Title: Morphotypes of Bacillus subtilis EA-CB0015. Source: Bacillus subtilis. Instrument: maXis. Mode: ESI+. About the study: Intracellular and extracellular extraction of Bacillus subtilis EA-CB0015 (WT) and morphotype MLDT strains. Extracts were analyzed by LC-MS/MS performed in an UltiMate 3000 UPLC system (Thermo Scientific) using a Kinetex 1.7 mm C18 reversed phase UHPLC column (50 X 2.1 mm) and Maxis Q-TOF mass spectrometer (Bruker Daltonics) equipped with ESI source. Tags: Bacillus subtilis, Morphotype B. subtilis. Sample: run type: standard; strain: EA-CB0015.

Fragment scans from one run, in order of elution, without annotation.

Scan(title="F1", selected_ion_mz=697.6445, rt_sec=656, mz=np.array([109.1039, 121.1018, 191.0949, 207.1718, 256.2617, 265.2581, 294.2416, 294.2766, 295.2483, 295.2858, 309.1255, 339.2860, 341.3032, 518.1144, 524.2502, 586.5748, 658.5604, 695.5826]), int=np.array([9, 5, 5, 4, 7, 11, 7, 100, 5, 9, 5, 6, 10, 5, 5, 5, 5, 6]))

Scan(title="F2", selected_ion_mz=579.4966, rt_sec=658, mz=np.array([123.0387, 125.0842, 171.1987, 219.1404, 221.1899, 237.0882, 251.1255, 266.2804, 267.2193, 267.2891, 273.1046, 281.2964, 284.2945, 317.2408, 409.0288, 505.5369, 577.2901, 579.4989]), int=np.array([9, 6, 6, 5, 5, 6, 9, 10, 5, 6, 5, 5, 10, 5, 5, 7, 5, 100]))

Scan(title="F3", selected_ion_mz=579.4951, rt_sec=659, mz=np.array([119.0858, 125.0928, 180.0059, 181.0785, 212.0064, 266.2824, 285.2930, 299.3112, 307.1438, 320.2519, 361.1500, 415.0058, 453.2930, 504.4386, 504.5097, 505.5203, 577.5009, 579.4925]), int=np.array([5, 5, 6, 5, 6, 10, 5, 4, 5, 6, 5, 5, 5, 6, 5, 10, 7, 100]))

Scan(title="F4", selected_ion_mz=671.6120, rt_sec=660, mz=np.array([109.1046, 122.0317, 123.1015, 123.1204, 139.1572, 172.0382, 176.0739, 238.1160, 280.2649, 294.2782, 295.1461, 295.2825, 347.1750, 381.2967, 415.3587, 434.3602, 669.5751, 671.6024]), int=np.array([10, 9, 9, 9, 10, 11, 12, 15, 9, 25, 9, 12, 10, 15, 13, 9, 11, 100]))

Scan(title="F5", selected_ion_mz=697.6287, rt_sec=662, mz=np.array([156.1373, 191.1822, 209.0791, 211.0918, 221.1228, 265.2462, 294.2767, 295.2807, 317.0792, 341.3021, 397.1819, 415.3630, 418.3628, 434.3590, 435.3674, 694.5411, 695.5671, 697.6223]), int=np.array([12, 6, 6, 7, 5, 9, 32, 16, 6, 13, 7, 18, 10, 13, 9, 8, 8, 100]))

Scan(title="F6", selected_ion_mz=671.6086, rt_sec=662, mz=np.array([123.0432, 135.1032, 156.1355, 164.1625, 195.0982, 224.9094, 248.0601, 268.2736, 272.9717, 294.2790, 393.1456, 411.4059, 415.3682, 434.3633, 605.5638, 629.5619, 669.3329, 671.6056]), int=np.array([21, 8, 11, 9, 12, 7, 10, 11, 8, 37, 8, 7, 12, 25, 10, 8, 7, 100]))

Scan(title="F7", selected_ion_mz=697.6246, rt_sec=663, mz=np.array([95.0894, 181.0743, 186.9965, 196.2079, 247.2436, 294.2776, 337.2291, 342.2455, 381.1807, 415.3615, 416.3722, 418.3656, 434.3595, 436.3636, 458.9122, 559.5213, 695.5715, 697.6227]), int=np.array([2, 2, 2, 2, 3, 22, 2, 2, 3, 16, 7, 5, 17, 3, 2, 2, 2, 100]))

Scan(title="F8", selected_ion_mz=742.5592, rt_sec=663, mz=np.array([138.1384, 156.1400, 159.1001, 165.0624, 175.0333, 193.0861, 196.1063, 235.1281, 283.2481, 426.1588, 544.2464, 591.4723, 674.4655, 674.5704, 675.5731, 676.5699, 740.6606, 742.5656]), int=np.array([10, 13, 12, 10, 10, 17, 12, 10, 10, 11, 10, 10, 10, 100, 81, 27, 10, 10]))

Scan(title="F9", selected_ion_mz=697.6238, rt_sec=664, mz=np.array([265.2514, 294.2794, 304.2598, 349.2715, 353.1865, 415.3637, 416.3676, 417.3737, 418.3679, 433.3803, 434.3597, 435.3626, 436.3534, 649.2766, 694.5978, 695.5407, 695.5975, 697.6217]), int=np.array([1, 6, 1, 1, 2, 15, 5, 2, 3, 2, 22, 5, 2, 2, 2, 1, 2, 100]))

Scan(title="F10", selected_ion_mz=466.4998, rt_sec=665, mz=np.array([135.9686, 138.0692, 155.0901, 184.2094, 189.0289, 221.0811, 236.0529, 242.2457, 244.1558, 256.2623, 281.1273, 281.1777, 283.2658, 295.0945, 313.1076, 397.2235, 464.3084, 466.4968]), int=np.array([6, 6, 6, 7, 5, 6, 7, 8, 5, 25, 5, 5, 7, 6, 6, 6, 10, 100]))

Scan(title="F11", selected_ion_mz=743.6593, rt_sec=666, mz=np.array([122.0660, 137.0576, 153.0484, 178.9090, 179.0631, 179.1434, 209.0533, 226.9604, 235.1332, 313.1244, 347.1351, 365.1971, 674.5684, 675.5732, 705.0694, 740.6738, 741.6558, 743.6659]), int=np.array([6, 5, 5, 6, 6, 6, 6, 6, 6, 6, 6, 5, 39, 19, 5, 7, 5, 100]))

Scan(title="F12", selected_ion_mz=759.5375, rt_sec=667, mz=np.array([185.8868, 196.0750, 203.1477, 223.0929, 275.1741, 301.9029, 347.2496, 365.1345, 524.4705, 591.4942, 641.5861, 691.5495, 692.2059, 692.5497, 693.5626, 697.6289, 756.6870, 757.6616]), int=np.array([5, 5, 6, 9, 5, 5, 5, 5, 5, 6, 6, 100, 6, 55, 14, 5, 5, 8]))
